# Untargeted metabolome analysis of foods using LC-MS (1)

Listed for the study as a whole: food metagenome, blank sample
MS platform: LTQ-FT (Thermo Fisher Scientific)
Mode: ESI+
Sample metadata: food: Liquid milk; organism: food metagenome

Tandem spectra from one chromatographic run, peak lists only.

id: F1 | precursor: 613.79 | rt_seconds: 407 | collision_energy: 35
m/z (Th) | Abundance
175.8110 | 999
514.2437 | 150
//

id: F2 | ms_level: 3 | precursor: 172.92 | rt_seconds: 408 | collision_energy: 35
m/z (Th) | Abundance
58.8438 | 377
61.8790 | 70
114.4788 | 195
115.1341 | 63
116.9964 | 999
//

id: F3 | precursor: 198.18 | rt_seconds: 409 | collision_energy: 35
m/z (Th) | Abundance
68.8793 | 406
71.9474 | 80
78.9245 | 58
80.9771 | 88
83.8744 | 123
85.8727 | 399
90.9657 | 112
95.0690 | 386
95.9096 | 459
96.9760 | 838
99.9675 | 486
107.0650 | 188
112.0720 | 47
113.9793 | 310
120.8876 | 265
125.0289 | 164
128.0889 | 263
135.0861 | 275
141.9088 | 139
151.0522 | 62
153.9471 | 43
156.9727 | 999
163.0616 | 215
168.1962 | 43
169.9450 | 166
180.0907 | 921
//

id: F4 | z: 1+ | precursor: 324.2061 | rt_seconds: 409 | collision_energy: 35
m/z (Th) | Abundance
268.1414 | 292
269.2264 | 999
271.0704 | 44
288.9356 | 79
//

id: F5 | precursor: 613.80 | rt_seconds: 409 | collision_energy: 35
m/z (Th) | Abundance
217.8764 | 999
//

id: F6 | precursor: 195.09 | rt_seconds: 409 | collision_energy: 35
m/z (Th) | Abundance
133.0017 | 49
137.9904 | 999
148.8818 | 45
150.9570 | 55
166.9122 | 50
177.1152 | 184
//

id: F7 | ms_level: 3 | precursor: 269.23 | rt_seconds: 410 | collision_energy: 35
m/z (Th) | Abundance
212.0513 | 406
213.1636 | 999
253.1515 | 50
//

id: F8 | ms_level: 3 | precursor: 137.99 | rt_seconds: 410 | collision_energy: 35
m/z (Th) | Abundance
82.9369 | 174
109.9913 | 999
111.0675 | 187
//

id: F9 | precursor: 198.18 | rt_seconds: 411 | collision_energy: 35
m/z (Th) | Abundance
68.9407 | 145
82.8978 | 215
92.9823 | 411
94.8608 | 266
95.9727 | 40
97.0396 | 247
102.0360 | 55
106.9665 | 250
109.0146 | 147
110.9889 | 228
113.9536 | 82
116.1016 | 82
121.0787 | 219
123.8822 | 69
125.0124 | 94
128.0781 | 153
135.0475 | 43
141.9917 | 80
156.9492 | 999
163.1918 | 139
168.0933 | 81
180.0880 | 682
//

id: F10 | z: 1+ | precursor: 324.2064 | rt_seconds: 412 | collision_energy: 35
m/z (Th) | Abundance
268.2988 | 357
269.2504 | 999
288.7271 | 118
//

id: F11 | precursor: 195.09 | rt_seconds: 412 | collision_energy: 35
m/z (Th) | Abundance
109.9271 | 76
132.9268 | 97
138.0060 | 999
153.9472 | 52
176.9840 | 67
//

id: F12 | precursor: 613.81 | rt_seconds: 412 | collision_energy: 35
m/z (Th) | Abundance
313.0025 | 287
357.0876 | 164
540.4557 | 408
551.2712 | 430
572.4369 | 387
587.0266 | 243
590.6356 | 999
595.9561 | 306
597.0787 | 250
606.0688 | 169
//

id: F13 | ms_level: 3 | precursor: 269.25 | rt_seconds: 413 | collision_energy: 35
m/z (Th) | Abundance
212.1138 | 314
213.0506 | 999
253.2679 | 82
//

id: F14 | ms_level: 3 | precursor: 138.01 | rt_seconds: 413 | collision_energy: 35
m/z (Th) | Abundance
82.9512 | 50
106.7559 | 74
109.9670 | 999
111.2135 | 69
//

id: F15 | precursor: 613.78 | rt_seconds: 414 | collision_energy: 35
m/z (Th) | Abundance
421.0044 | 647
455.2527 | 428
533.2327 | 287
567.9785 | 748
572.1229 | 713
575.5647 | 664
584.6375 | 202
595.3311 | 358
608.2211 | 999
//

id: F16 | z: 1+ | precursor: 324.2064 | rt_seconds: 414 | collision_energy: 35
m/z (Th) | Abundance
268.2558 | 266
269.2212 | 999
288.9346 | 80
//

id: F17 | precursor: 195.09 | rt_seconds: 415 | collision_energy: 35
m/z (Th) | Abundance
132.9710 | 81
138.0712 | 999
151.1265 | 59
153.9436 | 64
177.0045 | 315
//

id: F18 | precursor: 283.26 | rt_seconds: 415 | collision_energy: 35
m/z (Th) | Abundance
95.0581 | 189
99.1005 | 41
135.0166 | 120
155.0271 | 110
163.0618 | 147
213.1047 | 80
242.0674 | 102
247.1827 | 309
255.0432 | 69
265.2408 | 999
267.1149 | 144
//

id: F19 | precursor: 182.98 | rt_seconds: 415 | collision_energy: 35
m/z (Th) | Abundance
141.8968 | 999
//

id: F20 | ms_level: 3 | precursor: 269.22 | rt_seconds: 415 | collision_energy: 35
m/z (Th) | Abundance
212.1917 | 315
213.1648 | 999
253.0928 | 123
//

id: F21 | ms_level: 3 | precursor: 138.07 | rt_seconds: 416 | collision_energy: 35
m/z (Th) | Abundance
82.9869 | 180
110.0028 | 999
110.8671 | 290
//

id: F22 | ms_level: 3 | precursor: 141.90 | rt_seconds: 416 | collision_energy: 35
m/z (Th) | Abundance
97.8811 | 999
//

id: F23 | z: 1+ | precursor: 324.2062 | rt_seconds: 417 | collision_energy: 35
m/z (Th) | Abundance
268.1908 | 999
//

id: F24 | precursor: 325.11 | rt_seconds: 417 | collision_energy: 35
m/z (Th) | Abundance
268.1814 | 999
269.2318 | 917
288.8318 | 120
//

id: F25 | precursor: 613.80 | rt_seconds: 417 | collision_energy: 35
m/z (Th) | Abundance
301.7527 | 477
567.9424 | 666
595.9135 | 999
//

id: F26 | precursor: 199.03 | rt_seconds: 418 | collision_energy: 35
m/z (Th) | Abundance
66.9669 | 46
79.0831 | 75
82.9538 | 86
84.0350 | 84
94.8936 | 87
97.0767 | 106
110.9396 | 106
121.0242 | 43
122.0875 | 49
125.0110 | 48
157.9135 | 999
163.0917 | 121
180.9871 | 482
//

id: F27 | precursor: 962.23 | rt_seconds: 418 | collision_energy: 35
m/z (Th) | Abundance
250.2419 | 999
901.5621 | 314
//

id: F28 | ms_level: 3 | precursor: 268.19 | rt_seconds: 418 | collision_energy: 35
m/z (Th) | Abundance
212.0653 | 999
252.2107 | 66
//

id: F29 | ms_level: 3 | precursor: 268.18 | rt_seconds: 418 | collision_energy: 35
m/z (Th) | Abundance
212.0187 | 999
213.0771 | 55
252.0386 | 83
//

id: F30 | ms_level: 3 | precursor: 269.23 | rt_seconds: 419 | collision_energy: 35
m/z (Th) | Abundance
211.9836 | 186
213.0839 | 999
//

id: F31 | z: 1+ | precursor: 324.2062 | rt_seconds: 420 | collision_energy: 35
m/z (Th) | Abundance
268.1317 | 999
//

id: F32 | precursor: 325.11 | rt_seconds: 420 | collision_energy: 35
m/z (Th) | Abundance
212.0519 | 41
268.1796 | 561
269.2632 | 999
288.9632 | 136
//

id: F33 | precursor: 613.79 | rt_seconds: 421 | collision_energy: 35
m/z (Th) | Abundance
434.0794 | 646
443.1749 | 962
469.7955 | 999
595.8907 | 813
//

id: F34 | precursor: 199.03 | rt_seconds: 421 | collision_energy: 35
m/z (Th) | Abundance
80.9611 | 50
82.8896 | 69
83.9495 | 95
97.0591 | 103
107.0648 | 55
111.0730 | 183
121.1303 | 89
136.0758 | 73
156.9771 | 65
158.0242 | 999
163.1335 | 69
181.0932 | 164
//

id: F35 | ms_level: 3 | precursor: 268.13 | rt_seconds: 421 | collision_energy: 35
m/z (Th) | Abundance
212.1001 | 999
252.2435 | 57
//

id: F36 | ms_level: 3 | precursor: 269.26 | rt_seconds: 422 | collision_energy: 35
m/z (Th) | Abundance
212.2579 | 442
213.1219 | 999
//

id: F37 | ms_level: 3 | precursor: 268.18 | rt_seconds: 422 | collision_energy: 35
m/z (Th) | Abundance
212.0219 | 999
213.1194 | 131
//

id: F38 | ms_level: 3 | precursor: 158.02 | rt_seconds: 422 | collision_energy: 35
m/z (Th) | Abundance
106.9658 | 106
113.8405 | 140
116.9173 | 999
//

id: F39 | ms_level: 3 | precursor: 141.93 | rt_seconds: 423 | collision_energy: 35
m/z (Th) | Abundance
97.7990 | 999
113.9733 | 44
//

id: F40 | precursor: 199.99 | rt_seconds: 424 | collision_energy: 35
m/z (Th) | Abundance
158.9465 | 999
//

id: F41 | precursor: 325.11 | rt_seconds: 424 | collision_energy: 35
m/z (Th) | Abundance
268.1418 | 436
269.1850 | 999
//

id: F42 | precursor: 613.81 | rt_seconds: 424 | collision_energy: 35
m/z (Th) | Abundance
193.2609 | 999
345.1265 | 304
566.0309 | 397
570.2156 | 450
//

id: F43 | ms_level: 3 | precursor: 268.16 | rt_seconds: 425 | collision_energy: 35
m/z (Th) | Abundance
212.0819 | 999
252.2141 | 82
//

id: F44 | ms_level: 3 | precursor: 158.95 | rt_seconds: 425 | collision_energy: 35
m/z (Th) | Abundance
96.9312 | 999
114.8910 | 278
129.1063 | 50
//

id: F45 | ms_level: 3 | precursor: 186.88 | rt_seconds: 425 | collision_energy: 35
m/z (Th) | Abundance
96.9685 | 352
114.8388 | 562
124.8964 | 644
142.7937 | 678
145.8594 | 999
163.7257 | 52
169.0041 | 90
//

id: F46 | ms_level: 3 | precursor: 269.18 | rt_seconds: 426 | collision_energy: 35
m/z (Th) | Abundance
212.0561 | 369
213.1488 | 999
253.2750 | 103
//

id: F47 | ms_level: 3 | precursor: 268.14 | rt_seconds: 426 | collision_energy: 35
m/z (Th) | Abundance
212.0708 | 999
252.1853 | 74
//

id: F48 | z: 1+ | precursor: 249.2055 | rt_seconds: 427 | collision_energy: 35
m/z (Th) | Abundance
116.9436 | 119
172.8898 | 999
174.7923 | 81
203.1894 | 50
230.9462 | 102
//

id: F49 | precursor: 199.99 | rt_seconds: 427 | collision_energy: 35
m/z (Th) | Abundance
158.8444 | 999
//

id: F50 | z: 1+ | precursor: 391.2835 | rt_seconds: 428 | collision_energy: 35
m/z (Th) | Abundance
148.9548 | 983
150.0037 | 999
166.8839 | 243
240.2614 | 140
247.0452 | 83
261.9790 | 40
278.7780 | 277
280.0187 | 427
340.6761 | 40
345.8323 | 44
350.8991 | 86
373.9754 | 63
375.2586 | 101
//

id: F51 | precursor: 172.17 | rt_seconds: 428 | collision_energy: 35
m/z (Th) | Abundance
96.8924 | 180
97.8535 | 160
115.8741 | 169
125.9070 | 365
144.0971 | 102
148.0538 | 47
151.0611 | 187
153.9278 | 999
//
